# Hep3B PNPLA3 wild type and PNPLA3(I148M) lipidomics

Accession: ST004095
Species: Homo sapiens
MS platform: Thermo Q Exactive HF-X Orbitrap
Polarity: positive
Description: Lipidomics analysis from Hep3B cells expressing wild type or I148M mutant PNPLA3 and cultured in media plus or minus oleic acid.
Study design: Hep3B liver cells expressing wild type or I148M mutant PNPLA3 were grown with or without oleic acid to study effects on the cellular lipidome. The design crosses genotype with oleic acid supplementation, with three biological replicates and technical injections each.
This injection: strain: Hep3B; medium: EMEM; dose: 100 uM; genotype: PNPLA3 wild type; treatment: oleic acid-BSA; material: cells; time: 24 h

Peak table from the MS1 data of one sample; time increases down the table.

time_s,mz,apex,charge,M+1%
935,632.5349,6.7e5,1,41
935,217.1046,5.8e5,-,-
936,729.6606,2.5e6,-,-
936,631.5271,8.6e5,-,-
936,626.5720,6.4e5,1,28
937,725.6085,6.1e5,-,-
938,647.4589,1.2e6,1,51
939,848.6525,5.8e6,-,-
939,874.6309,2.5e6,1,63
939,713.6649,1.3e6,1,39
940,664.5872,2.1e6,-,-
940,1054.7076,7.4e5,-,-
940,1110.7859,5.5e5,1,64
940,669.6289,5.6e6,1,47
940,1314.2011,5.1e6,1,106
940,972.7337,3.6e6,1,51
940,610.5909,1.8e6,1,44
940,1292.2221,1.2e6,1,78
940,652.6228,9.8e5,1,44
940,994.7175,6.3e5,-,-
941,686.6559,4.4e6,1,50
941,684.5687,3.7e6,1,45
941,849.6563,3.2e6,-,-
941,822.6354,2.3e6,1,60
941,771.6375,1.6e6,-,-
941,821.6496,1.3e6,-,-
941,262.2530,6.3e5,-,-
942,832.6612,6.6e6,1,57
942,792.6705,5.9e6,1,53
942,1481.2716,2.7e6,1,96
942,795.6736,1.3e6,1,48
942,214.4662,9.8e5,-,-
942,729.6892,9.2e5,1,74
942,1646.3416,7.5e5,-,-
942,1263.1729,7.0e5,-,-
942,783.5710,6.7e5,-,-
942,527.4347,6.6e5,-,-
943,748.6212,5.1e6,1,51
943,576.5709,4.8e6,1,43
943,813.5932,3.7e6,1,47
943,820.5136,2.6e6,-,-
943,806.9388,2.6e6,-,-
943,807.9316,1.4e6,-,-
943,821.5291,1.3e6,-,-
944,594.5815,5.1e6,1,41
944,426.3190,1.1e6,2,45
944,203.4232,7.7e5,-,-
945,1626.3621,2.3e6,1,122
945,819.6936,1.4e6,1,59
945,836.1691,1.3e6,-,-
945,833.1591,1.2e6,-,-
945,775.6410,1.2e6,-,-
945,897.6356,1.2e6,-,-
945,857.7204,1.1e6,-,-
945,853.6421,1.0e6,-,-
945,813.2604,9.8e5,1,50
945,825.1726,8.4e5,-,-
945,1239.9983,6.3e5,-,-
945,814.1284,5.8e5,-,-
946,649.6605,1.8e6,1,44
946,903.6530,1.7e6,1,54
946,1648.3446,1.3e6,1,122
946,916.6770,1.2e6,1,62
946,203.4172,1.1e6,2,19
946,1242.0059,8.5e5,2,175
946,1231.0112,7.7e5,2,188
946,446.8327,6.8e5,2,58
948,774.6377,2.6e6,-,-
948,971.6403,9.3e5,-,-
948,858.7225,6.1e5,-,-
948,203.6680,5.6e5,-,-
949,939.8466,1.6e6,1,67
949,822.5973,1.3e6,1,46
949,214.4627,9.0e5,-,-
949,814.1050,6.8e5,-,-
949,1587.2778,6.7e5,1,135
949,898.6406,6.6e5,-,-
949,633.5808,1.2e6,1,48
949,796.5840,1.1e6,-,-
949,1613.2918,9.8e5,1,107
951,659.5957,1.4e6,1,66
951,1139.8124,1.1e6,1,78
951,690.6505,6.3e5,-,-
951,1470.2205,5.6e5,1,87
952,1122.7872,5.8e6,1,61
952,668.5920,2.6e6,1,50
952,214.4655,8.3e5,-,-
952,1455.2580,7.5e5,1,109
952,1355.8783,7.2e5,1,79
952,1145.7723,7.1e5,-,-
953,664.6349,3.0e6,-,-
953,848.6140,2.4e6,1,55
953,658.5524,1.7e6,1,49
953,652.5874,1.6e6,1,47
953,657.5437,1.3e6,-,-
953,748.5843,1.2e6,1,45
953,1262.1696,7.8e5,1,87
953,1252.1236,7.7e5,-,-
953,584.5759,7.6e5,-,-
953,341.3047,6.7e5,-,-
953,1277.1330,6.1e5,-,-
953,1251.1176,5.9e5,-,-
954,806.6480,3.8e6,1,53
954,814.6378,3.6e6,-,-
954,766.6551,3.5e6,1,49
954,664.5875,3.2e6,-,-
954,669.5433,2.8e6,1,41
954,690.6032,2.2e6,1,66
954,658.5099,1.8e6,-,-
954,814.6199,1.4e6,-,-
954,685.5167,1.0e6,1,38
954,711.5321,6.5e5,1,45
955,872.6397,2.0e6,1,66
955,631.5271,1.7e6,1,37
955,626.5717,1.5e6,1,49
955,695.5587,1.3e6,1,58
955,1154.8151,7.2e5,1,44
955,327.2891,5.7e5,-,-
956,339.2893,7.7e5,-,-
956,1178.8122,5.7e5,-,-
957,824.6521,4.4e6,1,60
957,838.6296,2.6e6,1,52
957,614.4835,1.9e6,-,-
957,737.5469,1.2e6,1,47
958,716.6183,4.8e6,1,59
958,721.5739,2.1e6,1,59
958,246.1012,1.2e6,-,-
959,861.6822,5.8e5,1,57
960,840.7027,2.7e6,1,30
960,876.6464,1.1e6,1,68
961,864.6457,2.0e6,1,55
961,781.2454,6.1e5,-,-
961,794.1718,6.0e5,-,-
963,839.6999,5.1e6,-,-
963,787.5841,5.8e5,-,-
964,666.6376,8.5e5,1,67
965,851.6734,1.8e6,1,27
965,791.6799,7.0e5,-,-
965,868.6782,1.4e6,-,-
966,790.6308,6.7e6,-,-
967,593.5977,4.9e6,-,-
967,850.6687,2.9e6,-,-
967,1356.9093,2.8e6,1,83
968,1339.8824,5.0e6,1,71
968,892.6788,2.8e6,1,63
968,678.6506,2.7e6,1,52
968,1361.8639,1.9e6,1,68
968,960.7352,7.6e5,1,52
968,986.8854,6.7e5,-,-
969,791.6348,3.1e6,1,32
969,672.5687,1.3e6,1,43
969,615.5797,1.0e6,-,-
970,810.6831,2.7e6,1,59
970,594.6013,2.3e6,1,23
970,832.6635,2.2e6,1,45
971,1152.7978,2.8e6,1,85
971,598.5918,7.4e5,1,39
971,794.6402,5.9e5,-,-
972,269.2262,6.4e5,-,-
972,716.6211,6.0e5,-,-
973,638.5842,5.6e5,-,-
974,1162.8183,2.4e6,1,67
974,690.6032,1.1e6,1,56
974,742.6342,9.2e5,1,67
974,695.5583,8.6e5,1,45
975,664.5881,6.8e5,-,-
976,669.5427,7.8e5,1,62
978,797.6259,3.4e6,1,54
978,837.6787,2.1e6,1,40
978,819.6840,1.9e6,1,56
979,771.6104,2.1e6,1,57
979,813.5962,1.0e6,-,-
979,813.6099,8.1e5,-,-
979,493.3884,7.8e5,-,-
979,682.6113,6.7e5,-,-
980,792.6714,4.9e6,1,72
980,630.5794,2.5e6,1,40
980,608.5974,2.1e6,1,58
980,660.6291,6.5e5,1,52
980,652.6341,6.0e5,1,50
981,980.2780,6.4e6,1,93
981,766.6553,3.2e6,1,59
981,590.5869,2.2e6,1,47
981,1007.2888,7.5e5,-,-
981,740.6388,7.1e5,1,50
981,857.6835,7.0e5,1,55
981,707.4909,6.3e5,1,36
982,508.5451,1.7e6,1,33
982,1008.2898,8.6e5,1,75
983,572.5764,6.5e5,-,-
983,990.7445,8.8e5,1,65
983,866.6627,7.8e5,-,-
983,897.6384,5.6e5,1,36
984,939.8484,3.8e6,1,67
984,956.8746,7.4e5,1,62
984,716.6205,6.3e5,-,-
984,721.5762,6.3e5,1,51
986,662.5200,2.0e6,-,-
986,1177.8291,5.5e5,1,85
987,1294.1118,7.7e6,1,100
987,313.2735,5.0e6,1,22
987,846.6217,2.2e6,1,49
987,852.6444,1.3e6,1,47
987,841.7145,1.2e6,1,55
987,869.6821,8.9e5,-,-
987,919.8793,8.6e5,1,56
987,815.6365,7.0e5,-,-
987,623.5609,6.1e5,-,-
988,1158.7849,4.6e6,1,63
988,632.6333,2.4e6,1,52
988,1118.7918,2.2e6,1,70
988,1289.1563,1.9e6,1,87
988,1310.0856,7.6e5,1,84
988,896.6373,5.6e5,-,-
989,649.5767,3.0e6,1,38
989,1315.1721,2.7e6,1,97
989,684.6117,1.5e6,-,-
989,832.6211,1.5e6,1,67
989,693.6142,1.3e6,1,32
989,1336.1011,9.0e5,1,94
989,214.4628,6.9e5,-,-
990,648.6285,3.5e6,1,50
990,790.6867,3.2e6,1,30
990,739.5440,5.5e5,-,-
991,630.6181,2.7e6,1,53
991,780.6708,1.4e6,1,58
992,614.5716,6.0e6,1,41
992,798.6814,4.7e6,1,54
992,579.5347,2.8e6,1,44
992,656.5951,2.7e6,-,-
992,1216.0646,1.4e6,1,92
992,664.4570,1.3e6,-,-
992,820.6619,1.1e6,1,51
992,352.2456,8.7e5,-,-
993,605.5501,7.1e6,1,42
993,619.5269,5.5e6,1,41
993,1242.0809,4.4e6,1,79
993,635.5011,1.7e6,1,38
993,830.7077,1.1e6,1,59
993,1237.1252,8.0e5,1,100
993,678.6501,7.5e5,-,-
993,661.5165,5.8e6,1,42
993,1268.0961,5.6e6,1,85
993,1263.1410,1.2e6,1,87
993,965.8637,8.4e5,1,58
993,1284.0690,6.6e5,1,73
993,1279.1501,6.6e5,1,107
995,732.5901,9.6e5,1,45
997,826.6310,1.0e6,1,47
998,758.6059,1.7e6,1,47
998,692.6182,1.3e6,1,44
998,697.5739,1.2e6,1,50
1000,580.6025,2.4e6,1,44
1001,826.6678,5.9e5,-,-
1002,1296.2509,5.2e6,1,78
1002,686.5849,5.1e6,1,41
1002,612.6076,4.9e6,1,41
1002,264.2683,2.0e6,1,15
1002,676.6713,1.7e6,1,35
1002,1302.2444,1.6e6,1,70
1002,512.4156,1.1e6,-,-
1002,1280.2557,9.9e5,-,-
1002,706.6812,9.9e5,-,-
1002,684.6507,7.3e5,-,-
1002,214.4639,6.7e5,-,-
1002,643.8262,6.1e5,-,-
1002,600.6075,6.0e5,-,-
1002,708.7050,5.7e5,-,-
1002,653.4854,5.7e5,-,-
1002,1334.2079,5.5e5,1,87
1003,974.7498,4.9e6,1,61
1003,654.6122,1.6e6,1,43
1003,1966.8570,7.1e5,-,-
1003,707.7030,6.9e5,-,-
1003,856.6783,6.1e5,-,-
1003,777.7803,5.7e5,1,65
1004,654.6387,6.6e5,1,47
1004,996.7323,6.1e5,1,44
1005,989.8619,2.2e6,1,63
1005,808.6212,1.9e6,1,56
1005,838.6307,1.3e6,1,66
1006,947.9112,3.7e6,1,69
1006,1011.9171,2.7e6,1,67
1006,1026.9506,6.2e5,-,-
1008,729.6601,2.6e6,-,-
1009,823.6663,2.1e6,1,46
1009,760.6207,6.3e5,1,40
1011,628.5996,2.4e6,1,55
1011,838.7123,9.1e5,1,57
1012,650.6567,1.8e6,1,41
1012,634.6131,5.7e5,1,46
1013,666.6522,4.5e6,1,44
1013,660.5691,1.6e6,1,49
1013,1266.2020,9.8e5,1,105
1013,586.5924,9.2e5,1,45
1014,674.6453,1.5e6,1,51
1014,656.6341,1.3e6,1,43
1014,714.6889,6.8e5,1,54
1014,697.6619,5.9e5,1,58
1015,696.6264,1.2e6,1,48
1015,802.6351,8.8e5,1,56
1017,1054.2970,3.0e6,1,100
1017,850.6285,7.6e5,1,54
1018,636.6286,8.9e5,-,-
1019,745.6564,6.2e6,-,-
1019,1102.8046,1.2e6,1,75
1019,747.6634,7.7e5,-,-
1019,662.6446,6.5e5,-,-
1020,800.6505,8.6e5,-,-
1020,820.7037,7.9e5,1,69
1022,708.6096,1.3e6,1,35
1023,876.6464,1.7e6,1,60
1023,751.5635,6.7e5,1,53
1024,834.6791,4.1e6,1,51
1024,794.6866,3.7e6,1,61
1025,863.6993,6.1e5,1,60
1027,692.6665,6.8e6,1,47
1027,686.5853,2.6e6,1,44
1027,1318.2332,2.0e6,1,105
1027,612.6083,1.5e6,1,51
1027,654.6382,9.7e5,1,47
1027,262.2528,5.9e5,-,-
1028,876.6858,1.1e6,1,60
1028,760.6926,6.8e5,-,-
1028,986.8823,5.6e5,-,-
1028,802.6321,5.6e6,1,50
1028,383.3308,6.7e5,-,-
1029,723.6015,4.7e6,1,50
1032,1028.7892,1.4e6,1,72
1033,746.6574,2.8e6,-,-
1034,662.6446,1.8e6,1,56
1034,644.6344,1.3e6,-,-
1034,1028.9165,1.1e6,-,-
1034,727.5637,1.1e6,1,55
1034,645.6356,9.1e5,-,-
1035,624.6287,1.1e6,1,39
1035,820.7035,6.8e5,-,-
1036,777.6565,1.4e6,1,27
1036,892.6744,5.9e5,-,-
1037,844.6790,7.4e6,1,52
1037,802.6719,1.9e6,1,45
1038,821.7079,8.0e5,1,45
1039,776.6529,2.3e6,-,-
1039,650.6423,9.6e5,1,59
1039,384.3254,8.0e5,-,-
1039,794.6855,6.7e5,1,71
1039,699.6036,1.9e6,-,-
1039,878.6601,8.7e5,1,51
1039,874.6559,8.3e5,-,-
1039,1025.9322,7.0e5,-,-
1039,816.7732,5.6e5,-,-
1040,1011.9171,5.2e6,1,75
1040,984.9050,4.5e6,1,84
1040,989.8615,3.6e6,1,74
1040,853.6893,1.5e6,1,36
1040,703.5681,1.0e6,1,55
1041,947.9114,5.4e6,1,69
1041,802.6313,3.5e6,1,59
1041,1026.9473,9.6e5,-,-
1041,698.6088,7.4e5,-,-
1041,905.6709,6.6e5,1,62
1042,369.3514,1.6e6,1,30
1042,668.6553,7.7e5,1,44
1043,701.5484,8.9e5,-,-
1043,725.6096,8.0e5,1,49
1043,920.7089,6.0e5,1,55
1044,620.6334,3.6e6,1,41
1044,1164.8340,1.0e6,1,84
1044,642.6150,9.1e5,1,35
1044,808.9362,7.2e5,-,-
1044,822.5496,7.1e5,-,-
1045,852.6844,3.1e6,-,-
1045,680.6663,2.7e6,-,-
1045,730.6599,1.1e6,-,-
1046,674.5821,1.1e6,1,49
1046,878.7001,7.0e5,1,63
1047,624.6280,6.8e5,1,32
1047,828.6456,6.7e5,1,70
1047,269.2262,4.9e6,1,20
1047,1130.3146,1.9e6,1,69
1047,1128.3148,1.4e6,1,110
1047,536.5766,9.8e5,1,45
1048,668.6176,3.2e6,1,38
1048,1325.1952,5.5e5,1,68
1049,1283.1572,7.2e6,1,87
1049,1310.1679,2.1e6,1,97
1049,673.5740,1.9e6,-,-
1049,1288.1122,1.7e6,1,95
1049,819.6662,5.5e5,-,-
1050,694.6341,6.6e6,1,47
1050,699.5889,4.3e6,1,49
1050,1246.1619,2.5e6,1,90
1050,715.5627,1.4e6,-,-
1050,395.3518,1.4e6,1,27
1050,339.2892,1.2e6,-,-
1050,659.5970,1.0e6,1,49
1051,834.7172,1.6e6,1,53
1051,600.6078,8.8e5,1,49
1051,840.6783,7.3e5,-,-
1052,861.7344,1.1e6,-,-
